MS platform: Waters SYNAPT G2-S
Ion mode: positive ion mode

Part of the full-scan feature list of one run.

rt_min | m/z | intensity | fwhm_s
7.25 | 481.278 | 2.6e2 | 28
7.25 | 116.973 | 2.4e2 | 84
7.33 | 279.231 | 2.4e3 | 28
7.33 | 275.127 | 1.5e3 | 20
7.33 | 265.118 | 1.1e3 | 25
7.33 | 208.944 | 3.2e2 | 36
7.33 | 207.100 | 3.0e2 | 20
7.33 | 249.147 | 2.9e2 | 32
7.33 | 236.938 | 2.7e2 | 32
7.33 | 509.266 | 2.1e2 | 25
7.39 | 271.189 | 1.4e3 | 12
7.39 | 465.210 | 1.2e3 | 13
7.39 | 140.069 | 1.2e3 | 108
7.39 | 343.191 | 2.7e2 | 20
7.47 | 147.118 | 2.3e3 | 16
7.47 | 193.122 | 2.3e3 | 25
7.47 | 391.207 | 1.8e3 | 23
7.47 | 117.960 | 9.0e2 | 152
7.47 | 419.202 | 9.0e2 | 21
7.53 | 237.147 | 1.3e3 | 28
7.53 | 217.122 | 1.2e3 | 20
7.53 | 281.186 | 1.0e3 | 28
7.53 | 405.224 | 9.0e2 | 12
7.53 | 464.280 | 4.2e2 | 28
7.53 | 189.128 | 3.9e2 | 23
7.53 | 151.075 | 3.3e2 | 20
7.53 | 273.169 | 2.8e2 | 20
7.53 | 327.159 | 2.6e2 | 28
7.53 | 359.221 | 2.4e2 | 52
7.53 | 257.134 | 2.0e2 | 28
7.61 | 449.249 | 1.7e3 | 20
7.61 | 493.275 | 1.4e3 | 28
7.61 | 537.301 | 7.4e2 | 16
7.61 | 343.187 | 5.7e2 | 20
7.61 | 184.891 | 3.2e2 | 43
7.61 | 220.933 | 3.0e2 | 31
7.61 | 220.110 | 2.7e2 | 20
7.61 | 507.289 | 2.1e2 | 31
7.61 | 236.165 | 2.0e2 | 33
7.66 | 163.149 | 1.8e2 | 35
